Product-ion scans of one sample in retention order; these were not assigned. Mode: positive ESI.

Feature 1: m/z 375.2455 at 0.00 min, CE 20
m/z (Th)  Abundance
176.2254  5
194.8557  28
215.2266  5
261.2180  16
266.7982  5
267.9135  5
276.2564  10
299.2988  5
342.3062  15
375.2437  100

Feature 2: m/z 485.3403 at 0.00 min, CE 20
m/z (Th)  Abundance
43.0566  59
45.0330  100
76.9163  17
89.0571  74
157.9355  98
207.1460  17
287.9975  46
292.8450  24
359.2016  41
367.6507  17
397.7651  17
450.0505  17
456.1965  17
478.1405  17

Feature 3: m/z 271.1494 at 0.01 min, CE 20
m/z (Th)  Abundance
98.9368  26
106.9632  80
114.9467  89
130.9510  26
188.1080  100

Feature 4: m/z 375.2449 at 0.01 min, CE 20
m/z (Th)  Abundance
93.0595  4
99.9242  4
188.9082  4
208.8324  4
234.0443  4
264.0941  4
375.2470  100

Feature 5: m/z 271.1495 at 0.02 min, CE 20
m/z (Th)  Abundance
44.0502  61
89.0019  27
115.0531  100
130.9744  61
150.1393  27
232.1965  27
239.2280  27
254.2522  73

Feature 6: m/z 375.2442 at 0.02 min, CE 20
m/z (Th)  Abundance
63.9831  5
86.9470  5
106.9031  5
253.2002  5
257.2478  5
268.7941  5
269.7277  5
291.3257  5
307.2968  5
342.8008  5
375.2430  100

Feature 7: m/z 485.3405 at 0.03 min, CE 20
m/z (Th)  Abundance
98.9587  15
102.9157  15
161.2096  15
165.0892  67
184.7876  15
271.1399  100
291.2241  49
333.8391  15
337.7618  15
359.1967  71
369.8203  49
419.2504  15
427.8874  38

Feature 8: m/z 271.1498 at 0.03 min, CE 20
m/z (Th)  Abundance
79.0523  15
91.0510  100
118.0838  50
166.9571  94
178.1943  15
180.9174  42
196.0074  15
243.9526  15
254.2437  63

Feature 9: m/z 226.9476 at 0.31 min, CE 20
m/z (Th)  Abundance
46.9854  45
47.0746  13
69.0690  72
90.9758  52
91.0540  100
101.8169  13
115.2268  13
126.7832  13
134.6859  13
172.8636  13
192.2888  13
199.2776  13
220.3806  13

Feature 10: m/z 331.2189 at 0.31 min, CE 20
m/z (Th)  Abundance
45.0330  84
135.0546  14
147.8869  14
188.9302  62
196.1637  14
214.2455  14
273.1410  40
290.0609  14
313.3241  14
331.2192  100

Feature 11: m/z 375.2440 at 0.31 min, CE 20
m/z (Th)  Abundance
67.9191  3
131.0517  3
166.0548  3
225.9404  3
264.8962  11
271.9159  3
327.2952  3
375.2448  100

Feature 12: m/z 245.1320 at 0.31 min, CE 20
m/z (Th)  Abundance
43.0538  98
70.0720  67
145.0316  33
200.0594  17
245.1331  100

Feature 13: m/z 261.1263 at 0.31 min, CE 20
m/z (Th)  Abundance
45.9044  18
94.0979  18
106.1116  18
110.0378  18
134.8355  18
152.0132  18
171.8732  18
176.9776  42
178.9683  26
208.0337  18
217.0336  18
261.1278  100

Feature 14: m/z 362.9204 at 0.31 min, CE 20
m/z (Th)  Abundance
139.0844  16
158.9623  100
159.9643  75
179.9990  16
201.9847  16
220.1754  16
226.9457  44
312.1373  16
319.0588  42

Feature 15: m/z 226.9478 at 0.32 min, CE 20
m/z (Th)  Abundance
41.0368  28
41.5581  9
41.7843  9
45.0333  100
49.8647  9
60.9358  11
67.9322  36
71.0870  41
75.0203  9
90.9755  69
168.3269  9
173.2193  9
176.2525  9

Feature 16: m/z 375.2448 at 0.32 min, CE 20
m/z (Th)  Abundance
58.9276  5
232.8536  18
238.0016  15
259.8917  29
260.2057  5
265.1782  5
277.3335  5
291.7095  5
375.2440  100

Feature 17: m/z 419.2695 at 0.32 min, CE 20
m/z (Th)  Abundance
120.1198  3
189.0422  3
233.7943  3
263.0581  3
330.8904  9
333.1620  16
341.9632  3
359.2190  14
419.2684  100

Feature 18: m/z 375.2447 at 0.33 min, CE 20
m/z (Th)  Abundance
76.9493  2
82.1067  2
91.8821  2
162.7940  2
258.1814  2
260.0688  2
267.2091  2
270.1642  2
307.7764  2
309.9480  9
342.8997  2
375.2454  100

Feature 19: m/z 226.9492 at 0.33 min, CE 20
m/z (Th)  Abundance
40.4690  96
52.0717  17
53.5772  17
54.8199  17
55.5321  17
57.7248  17
59.3482  17
61.8242  17
62.7570  17
69.6922  17
88.7856  17
89.7031  35
111.5815  17
121.0659  100

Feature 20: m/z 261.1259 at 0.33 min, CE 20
m/z (Th)  Abundance
56.9407  42
132.0772  100
159.0655  16
170.9677  16
181.9823  16
185.9474  16
209.7601  16

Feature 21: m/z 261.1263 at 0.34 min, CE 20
m/z (Th)  Abundance
153.9845  18
223.9227  18
243.2063  62
247.9408  18
248.8672  18
261.1264  100

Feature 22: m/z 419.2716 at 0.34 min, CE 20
m/z (Th)  Abundance
50.0791  9
67.8803  9
84.9218  9
168.2127  17
179.8050  9
180.9111  9
209.1051  10
287.2198  9
298.9360  18
392.2299  9
419.2731  100

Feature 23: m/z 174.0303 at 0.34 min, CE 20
m/z (Th)  Abundance
44.7290  100
59.7387  100
63.2648  100
78.2897  100
87.1142  100
107.8053  100
135.9475  100

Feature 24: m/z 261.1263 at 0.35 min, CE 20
m/z (Th)  Abundance
51.9447  100
94.8940  20
121.9506  87
158.8753  20
179.1396  20
199.8993  20
234.1213  20
255.0191  20

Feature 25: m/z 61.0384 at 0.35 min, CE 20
m/z (Th)  Abundance
53.5703  100

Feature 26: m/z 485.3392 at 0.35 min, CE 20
m/z (Th)  Abundance
45.0329  100
61.0397  28
86.0262  7
86.0524  7
133.0854  34
147.0792  29
177.1115  44
247.2001  12
271.1549  24
273.1614  7
336.8987  7
342.0275  22
380.7850  33
412.8643  8

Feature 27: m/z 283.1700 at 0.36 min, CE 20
m/z (Th)  Abundance
41.0375  100
45.0331  43
48.7610  9
49.6684  9
55.0538  77
56.0558  47
57.0693  91
57.9319  44
69.0687  48
73.0272  49
77.0366  36
111.1166  38
161.9824  44
266.9964  25

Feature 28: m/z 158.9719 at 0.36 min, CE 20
m/z (Th)  Abundance
48.9917  14
55.9319  49
56.9405  100
70.9577  98
73.9421  56
131.9746  14

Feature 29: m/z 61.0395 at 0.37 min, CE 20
m/z (Th)  Abundance
43.9836  100
52.1443  13
53.6877  13
54.0777  13

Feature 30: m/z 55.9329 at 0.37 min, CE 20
m/z (Th)  Abundance
40.9222  9
55.9328  100

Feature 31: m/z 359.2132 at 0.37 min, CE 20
m/z (Th)  Abundance
45.4720  26
46.8732  26
58.2970  26
71.6316  26
145.0527  26
151.6569  26
154.3592  26
194.9985  100
215.4158  26
215.9420  26
233.5493  26

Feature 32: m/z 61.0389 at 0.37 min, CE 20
m/z (Th)  Abundance
40.2154  28
45.9811  100

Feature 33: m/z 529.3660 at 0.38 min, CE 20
m/z (Th)  Abundance
45.0341  100
61.0554  10
88.0703  10
105.0779  10
208.0337  10
227.0001  10
291.2260  32
299.9027  10
327.9006  27
410.7492  31
415.4551  10
433.7751  75
449.8938  10
468.1234  49

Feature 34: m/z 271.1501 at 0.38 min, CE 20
m/z (Th)  Abundance
57.9543  9
71.9276  47
121.0610  62
127.0523  9
148.9229  32
152.9312  79
156.9319  9
166.9557  43
181.9277  43
183.9085  18
204.7641  9
251.1187  9
254.2413  100
267.8672  9

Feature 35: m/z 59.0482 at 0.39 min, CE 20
m/z (Th)  Abundance
48.3328  100
53.3198  100

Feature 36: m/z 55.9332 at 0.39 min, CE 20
m/z (Th)  Abundance
48.4202  20
52.7544  20
54.1887  20
55.9337  100

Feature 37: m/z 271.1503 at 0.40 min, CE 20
m/z (Th)  Abundance
99.1324  13
129.8633  13
137.0382  13
168.8738  13
201.0182  54
202.0071  13
204.0046  13
237.2678  13
248.8920  13
254.2447  100
257.0865  13

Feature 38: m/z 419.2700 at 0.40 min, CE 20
m/z (Th)  Abundance
57.9342  75
100.9054  17
129.9242  17
132.9862  100
183.0780  17
185.0398  17
202.0875  17
242.8002  17
243.9968  17
244.8084  46
302.1279  17
330.9595  73
366.0912  17
419.2694  100

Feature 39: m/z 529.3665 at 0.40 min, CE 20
m/z (Th)  Abundance
45.0334  100
61.0579  21
118.9787  21
121.0654  58
121.8486  21
406.9778  74
413.1901  21
444.4431  21
486.7017  23
519.9631  21

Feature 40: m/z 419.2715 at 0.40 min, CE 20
m/z (Th)  Abundance
100.9939  28
110.9750  100
146.0387  28
157.9416  28
246.9567  28
326.6501  31
344.1990  28
376.8265  28
419.2754  84

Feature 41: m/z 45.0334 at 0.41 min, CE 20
m/z (Th)  Abundance
40.2394  100

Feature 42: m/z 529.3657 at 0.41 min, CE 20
m/z (Th)  Abundance
60.0671  18
165.0860  100
190.7793  18
281.8907  18
292.0344  18
294.9640  18
306.9828  18
412.4843  18
421.1577  18
515.0361  18
529.3695  78

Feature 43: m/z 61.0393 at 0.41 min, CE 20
m/z (Th)  Abundance
53.8007  100

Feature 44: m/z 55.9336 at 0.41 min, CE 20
m/z (Th)  Abundance
42.1795  3
44.4938  3
45.8799  3
50.7352  3
55.9333  100

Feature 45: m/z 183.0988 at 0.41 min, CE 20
m/z (Th)  Abundance
42.4381  23
43.0173  100
46.2469  23
48.3678  23
55.0529  100
63.3286  23
75.7627  23
84.6006  23
91.5825  23
99.7624  23
127.0222  23

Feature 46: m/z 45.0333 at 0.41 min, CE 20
m/z (Th)  Abundance
41.5571  100
43.1764  100

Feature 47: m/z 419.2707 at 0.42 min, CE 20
m/z (Th)  Abundance
125.9334  39
126.1169  39
258.8283  39
288.0461  39
338.0334  39
360.9966  100
416.8852  39
417.4309  39
419.2705  78

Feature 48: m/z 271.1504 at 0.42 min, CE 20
m/z (Th)  Abundance
88.0746  76
132.9039  54
162.0008  11
162.1409  11
165.0538  11
175.2025  11
254.2445  100

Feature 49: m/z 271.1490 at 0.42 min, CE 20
m/z (Th)  Abundance
70.9681  16
71.0858  95
87.0716  16
112.9236  16
132.9009  60
136.9205  16
149.9046  47
150.9879  16
204.0450  16
221.2027  16
231.0082  100
234.9686  16
237.0112  16

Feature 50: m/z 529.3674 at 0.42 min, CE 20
m/z (Th)  Abundance
71.0836  70
86.0480  20
284.8221  20
304.1913  20
328.7641  20
344.8783  80
359.2047  100
378.1946  20
393.7906  52
403.2286  20
468.5114  20
496.8232  20

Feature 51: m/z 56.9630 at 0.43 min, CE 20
m/z (Th)  Abundance
51.4114  100
53.3130  100

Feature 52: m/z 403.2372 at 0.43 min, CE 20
m/z (Th)  Abundance
61.0369  54
145.1738  19
185.7931  19
202.0428  19
304.8770  19
310.9610  19
314.8757  19
324.2258  19
345.0128  96
385.7635  19
396.4308  19
403.2407  100

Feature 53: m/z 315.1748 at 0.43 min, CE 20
m/z (Th)  Abundance
61.9874  25
85.0145  25
141.0226  25
184.2197  25
190.2066  25
194.2510  25
215.1114  25
215.1370  86
280.9893  81
285.1989  25
294.1844  25
305.9781  100

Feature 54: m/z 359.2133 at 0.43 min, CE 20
m/z (Th)  Abundance
80.9489  100
80.9573  29
149.1719  65
202.9867  18
205.7594  18
241.0449  18
278.8615  18
280.9041  78
308.1873  18
336.7227  18
359.2109  86

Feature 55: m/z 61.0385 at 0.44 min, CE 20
m/z (Th)  Abundance
52.6905  100
53.7695  100

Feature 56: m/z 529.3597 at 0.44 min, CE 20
m/z (Th)  Abundance
45.0330  100
73.9352  17
120.8547  17
241.7238  17
247.2036  55
315.1708  89
353.2447  17
359.2040  66
391.4147  17
395.7051  17
400.4662  34
403.2279  79
487.0277  17
529.3636  53

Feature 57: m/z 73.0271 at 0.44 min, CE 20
m/z (Th)  Abundance
55.0833  100
58.6167  100
60.7610  100
62.5990  100
69.5060  100

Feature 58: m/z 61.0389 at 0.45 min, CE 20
m/z (Th)  Abundance
60.9854  100

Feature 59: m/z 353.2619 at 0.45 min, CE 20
m/z (Th)  Abundance
46.0644  100
115.9669  20
145.0640  20
190.8834  83
248.9044  80
318.9271  20
335.9070  20

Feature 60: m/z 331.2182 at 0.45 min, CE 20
m/z (Th)  Abundance
41.0381  100
65.0550  17
132.9003  42
177.9886  74
185.8617  17
186.2218  17
209.9603  60
224.1156  17
226.9383  72
245.9621  64
248.2725  25
283.3175  17
306.9112  17
331.2194  94

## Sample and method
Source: Homo sapiens
MS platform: Bruker TIMS tof MS
Extract: untreated raw urine
Material: urine
Sample: chromatography: Reversed phase; Bruker Intensity Solo 1.8 C18-2 (2.1 × 100 mm 1.8 μm 90 Å); factor: Metabolite peak Area
Study: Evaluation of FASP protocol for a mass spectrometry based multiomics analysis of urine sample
